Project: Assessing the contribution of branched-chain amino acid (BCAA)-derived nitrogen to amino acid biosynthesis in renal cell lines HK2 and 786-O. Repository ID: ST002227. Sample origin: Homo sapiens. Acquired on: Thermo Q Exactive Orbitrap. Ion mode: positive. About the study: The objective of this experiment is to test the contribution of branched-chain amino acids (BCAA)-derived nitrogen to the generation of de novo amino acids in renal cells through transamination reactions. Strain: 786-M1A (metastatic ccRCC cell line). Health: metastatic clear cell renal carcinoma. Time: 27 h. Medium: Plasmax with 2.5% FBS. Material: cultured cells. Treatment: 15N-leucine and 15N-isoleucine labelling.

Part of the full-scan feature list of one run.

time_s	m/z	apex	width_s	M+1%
639	149.075	6.8e5	6	-
639	172.060	5.6e5	15	-
639	85.028	4.7e5	14	-
639	190.083	4.4e5	7	-
639	268.059	3.5e5	4	-
639	80.049	3.3e5	14	-
639	226.037	3.1e5	10	-
639	149.106	3.1e5	14	-
639	130.058	2.2e5	9	-
639	91.988	1.1e5	20	-
639	117.065	1.0e5	16	-
640	139.017	1.1e6	9	-
640	130.046	6.2e5	7	-
640	130.056	3.9e5	9	-
640	360.144	3.6e5	10	-
640	131.041	3.5e5	9	-
640	474.059	2.6e5	16	-
640	132.056	2.6e5	14	-
642	98.984	7.0e5	10	-
642	536.163	4.5e5	458	-
642	386.191	3.6e5	21	-
642	130.065	3.4e5	22	-
642	151.067	3.2e5	14	-
642	193.021	3.1e5	12	-
642	130.090	2.9e5	15	-
642	131.055	1.3e5	15	-
643	136.061	9.4e5	21	-
643	212.104	5.8e5	45	-
643	428.035	4.7e5	12	-
643	476.057	2.6e5	15	-
643	173.020	2.5e5	9	-
644	686.096	9.2e5	14	41
644	212.105	7.3e5	30	-
644	148.009	6.6e5	10	-
644	320.036	3.5e5	12	-
644	524.056	2.9e5	15	-
644	423.181	2.5e5	19	-
644	384.547	2.3e5	6	-
644	168.068	2.1e5	6	-
644	306.245	1.1e5	9	-
645	170.042	8.6e5	17	-
645	148.040	8.6e5	6	-
645	254.018	3.7e5	7	-
645	523.145	1.8e5	5	-
645	354.284	1.8e5	12	-
645	453.100	1.8e5	7	-
645	431.118	9.9e4	6	-
646	88.075	7.0e5	17	-
646	213.093	6.7e5	37	-
646	344.065	3.6e5	11	-
646	112.050	3.4e5	14	-
646	195.002	2.5e5	6	-
646	149.076	2.1e5	6	-
646	247.165	1.9e5	5	-
646	242.059	1.7e5	10	-
648	449.131	9.8e5	9	-
648	315.157	8.9e5	20	-
648	260.026	3.7e5	11	-
648	280.091	3.0e5	15	-
648	137.058	2.0e5	15	-
648	157.073	1.7e5	19	-
648	273.167	1.6e5	17	-
648	409.139	1.4e5	10	-
649	272.171	8.2e5	16	15
649	244.165	5.8e5	15	-
649	270.147	3.8e5	29	-
649	212.108	2.7e5	27	-
649	212.178	2.2e5	11	-
649	120.065	2.2e5	16	-
649	251.054	1.9e5	7	-
649	189.123	1.4e5	16	-
649	257.149	1.4e5	9	-
649	495.100	1.1e5	9	-
649	389.229	1.1e5	5	-
650	174.992	2.5e5	7	-
650	342.201	1.3e5	24	-
650	212.131	1.2e5	10	-
651	212.111	1.8e5	15	-
651	212.074	1.7e5	11	-
651	322.153	1.5e5	36	-
651	316.161	1.5e5	17	-
651	414.196	1.2e5	10	-
651	235.153	1.2e5	12	-
653	212.065	2.6e5	22	-
653	240.170	1.8e5	33	-
653	245.149	1.5e5	74	-
653	212.180	1.5e5	31	-
653	198.185	1.4e5	9	-
653	401.194	1.2e5	16	-
653	148.096	1.1e5	22	-
653	228.268	1.1e5	17	-
654	135.048	5.7e5	6	-
654	254.044	1.7e5	9	-
654	220.094	1.5e5	9	-
654	212.123	1.3e5	7	-
655	219.097	4.4e5	11	-
655	333.176	4.0e5	10	-
655	176.109	2.5e5	15	-
655	158.092	2.2e5	10	-
655	610.181	1.9e5	58	-
